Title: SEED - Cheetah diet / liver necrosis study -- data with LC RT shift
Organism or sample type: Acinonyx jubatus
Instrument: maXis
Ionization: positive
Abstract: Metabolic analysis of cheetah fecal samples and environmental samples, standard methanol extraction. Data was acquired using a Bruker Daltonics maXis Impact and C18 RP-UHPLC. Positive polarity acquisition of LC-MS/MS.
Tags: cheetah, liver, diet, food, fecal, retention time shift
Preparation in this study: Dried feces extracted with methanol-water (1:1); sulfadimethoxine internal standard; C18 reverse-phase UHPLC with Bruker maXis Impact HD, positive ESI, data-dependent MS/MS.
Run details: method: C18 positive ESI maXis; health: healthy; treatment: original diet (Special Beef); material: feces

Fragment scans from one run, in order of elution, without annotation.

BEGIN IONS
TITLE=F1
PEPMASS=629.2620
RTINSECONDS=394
239.082 4
243.091 9
255.110 3
261.102 15
283.112 4
284.112 2
297.122 3
299.102 7
313.155 19
314.161 5
315.140 2
317.178 9
333.207 3
335.189 87
336.191 18
353.199 100
354.205 14
629.261 13
END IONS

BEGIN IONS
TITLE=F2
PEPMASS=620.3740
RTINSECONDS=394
269.935 6
274.933 5
289.944 6
309.952 6
320.227 5
323.103 5
329.960 5
331.952 8
351.958 5
393.971 21
413.975 15
415.973 8
455.988 10
475.992 16
477.989 32
540.005 100
541.006 10
558.016 31
END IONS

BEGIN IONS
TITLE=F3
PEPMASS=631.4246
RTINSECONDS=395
225.079 3
243.092 7
261.100 9
317.180 9
335.190 100
336.193 21
337.186 2
353.200 77
354.204 14
355.204 2
END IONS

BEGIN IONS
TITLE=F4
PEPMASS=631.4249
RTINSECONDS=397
225.078 8
243.090 10
261.102 9
335.191 100
336.193 15
337.188 3
353.201 95
354.202 21
629.396 4
END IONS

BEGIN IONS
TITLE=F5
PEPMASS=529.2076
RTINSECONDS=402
148.070 6
215.082 8
334.116 11
341.112 7
350.145 6
376.131 9
394.141 12
422.188 6
456.173 6
457.186 17
458.193 6
467.203 7
468.215 8
469.194 9
483.207 6
511.195 9
512.203 10
529.208 100
END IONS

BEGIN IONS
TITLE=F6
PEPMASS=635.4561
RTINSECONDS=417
225.081 3
243.090 4
261.101 7
319.195 9
337.205 75
338.207 15
339.209 3
343.222 3
355.216 100
356.219 22
357.221 3
373.226 9
635.454 8
END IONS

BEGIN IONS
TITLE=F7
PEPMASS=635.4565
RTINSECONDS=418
225.080 6
243.090 7
261.098 7
319.196 11
320.198 2
337.205 89
338.208 22
339.208 3
341.207 2
343.222 3
355.216 100
356.219 19
357.225 3
373.228 11
635.458 7
END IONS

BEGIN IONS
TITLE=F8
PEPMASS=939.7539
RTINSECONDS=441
339.220 16
340.225 3
345.238 42
357.231 32
358.235 7
375.242 14
376.244 3
639.487 100
640.490 39
641.493 10
END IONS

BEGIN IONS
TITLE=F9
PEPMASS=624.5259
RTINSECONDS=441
323.256 100
324.260 19
325.261 2
393.973 3
455.991 2
475.993 3
477.991 3
540.006 10
558.015 3
622.029 81
END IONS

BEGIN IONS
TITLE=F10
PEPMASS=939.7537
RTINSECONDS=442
323.255 3
339.221 16
345.236 29
355.216 3
357.233 32
358.241 9
375.240 13
639.431 5
639.487 100
640.488 40
641.493 7
END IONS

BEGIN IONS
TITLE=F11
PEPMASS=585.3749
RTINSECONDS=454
585.263 4
585.317 5
585.376 100
END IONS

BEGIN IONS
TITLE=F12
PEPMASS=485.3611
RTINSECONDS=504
223.092 4
485.360 100
END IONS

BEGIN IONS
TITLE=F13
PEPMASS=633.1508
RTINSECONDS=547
80.948 3
123.041 4
184.889 7
281.052 5
299.062 6
300.059 5
341.018 3
355.066 5
356.069 4
357.070 15
361.023 4
373.098 4
633.149 100
END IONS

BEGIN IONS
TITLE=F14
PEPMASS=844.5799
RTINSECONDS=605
205.042 5
285.135 4
365.195 5
505.335 5
782.175 5
783.184 7
784.192 10
844.579 100
END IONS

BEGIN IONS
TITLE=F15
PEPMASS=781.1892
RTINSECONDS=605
73.046 2
223.064 2
225.049 3
267.000 2
281.048 4
284.815 2
286.013 3
299.067 2
301.058 3
342.024 3
355.073 5
356.070 4
357.064 4
359.034 3
373.093 2
429.085 4
779.505 3
781.189 100
END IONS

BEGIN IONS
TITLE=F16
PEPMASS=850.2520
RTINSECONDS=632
223.063 27
225.042 13
266.999 9
281.050 13
285.011 17
299.062 38
341.018 18
342.020 8
355.071 100
356.073 33
357.069 21
359.028 26
360.028 8
371.103 24
372.101 13
373.097 15
429.089 24
430.095 11
END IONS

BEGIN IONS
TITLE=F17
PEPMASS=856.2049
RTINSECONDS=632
107.972 5
223.062 6
285.009 6
287.004 9
299.066 10
301.065 7
343.008 5
355.074 13
356.073 6
357.073 19
358.064 13
359.030 10
360.020 4
361.028 6
373.099 7
429.082 5
431.085 11
856.205 100
END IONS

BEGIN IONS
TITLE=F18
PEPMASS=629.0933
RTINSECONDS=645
80.949 5
123.042 13
137.054 5
158.965 5
175.129 4
177.090 7
183.063 5
197.079 13
209.080 5
211.092 5
223.094 7
295.125 7
351.214 5
625.394 9
626.396 21
627.388 5
627.531 6
629.093 100
END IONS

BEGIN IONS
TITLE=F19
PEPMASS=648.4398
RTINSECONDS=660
123.042 3
163.073 2
181.085 3
183.060 2
193.086 2
197.079 6
207.063 3
209.078 3
225.081 2
237.111 3
251.125 3
281.149 2
311.154 3
447.252 2
467.296 4
648.440 100
END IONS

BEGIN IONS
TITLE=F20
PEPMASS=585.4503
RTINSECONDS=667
123.042 8
158.965 5
175.036 4
191.068 4
193.082 4
197.082 5
209.079 6
223.093 4
237.113 5
279.119 4
323.148 5
331.187 4
335.184 4
529.389 7
582.375 15
583.286 7
583.372 5
585.450 100
END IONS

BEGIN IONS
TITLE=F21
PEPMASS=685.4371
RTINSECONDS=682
685.437 100
END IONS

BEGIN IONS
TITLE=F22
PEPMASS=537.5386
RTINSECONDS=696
87.977 3
123.043 5
163.000 2
177.090 3
209.080 6
233.028 3
237.114 3
267.116 2
281.294 16
282.279 100
283.283 26
295.154 3
299.305 17
300.306 4
310.308 2
351.177 2
535.321 5
537.532 2
END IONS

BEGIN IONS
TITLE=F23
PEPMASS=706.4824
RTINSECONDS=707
90.976 5
158.966 4
159.037 5
161.016 3
162.997 4
197.079 4
200.951 5
216.921 4
218.916 4
223.093 4
226.953 19
294.939 5
295.161 4
298.974 4
365.021 5
703.423 5
703.503 4
706.485 100
END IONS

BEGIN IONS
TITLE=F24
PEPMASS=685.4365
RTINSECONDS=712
90.976 6
107.966 7
158.965 10
159.044 4
164.084 4
169.083 4
190.020 4
209.083 4
216.924 10
218.917 4
226.951 8
237.111 8
243.939 4
311.150 5
323.153 4
683.364 4
683.413 5
685.437 100
END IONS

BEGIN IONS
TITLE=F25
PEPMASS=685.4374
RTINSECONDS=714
107.969 3
123.043 7
137.056 4
158.967 5
162.998 3
175.034 4
198.992 3
209.080 4
216.922 8
223.091 3
226.950 4
237.110 4
295.154 3
351.176 4
683.302 3
683.445 6
683.586 3
685.438 100
END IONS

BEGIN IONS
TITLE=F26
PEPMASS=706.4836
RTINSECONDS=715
90.978 2
123.040 2
132.986 1
158.966 11
163.000 2
179.067 2
200.949 2
209.078 2
226.951 8
231.062 2
237.115 1
563.372 1
573.114 1
672.385 1
706.485 100
END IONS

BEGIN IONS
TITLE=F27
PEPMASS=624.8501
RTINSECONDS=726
80.948 3
90.978 2
137.060 2
147.008 2
158.964 9
175.034 2
216.925 12
226.953 13
393.977 2
415.974 3
455.986 3
475.997 4
477.997 3
540.005 12
558.030 4
622.029 100
623.035 15
END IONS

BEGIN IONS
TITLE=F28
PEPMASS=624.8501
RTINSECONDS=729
158.964 9
216.922 10
218.920 3
226.951 13
352.898 3
393.975 3
455.987 2
475.996 3
477.994 5
540.009 12
541.012 3
558.017 4
622.030 100
623.034 14
END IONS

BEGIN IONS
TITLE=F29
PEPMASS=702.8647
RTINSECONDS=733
90.976 13
158.965 27
159.967 3
226.952 100
227.957 3
280.895 2
282.892 2
294.941 6
296.873 3
362.926 10
363.928 2
430.918 5
END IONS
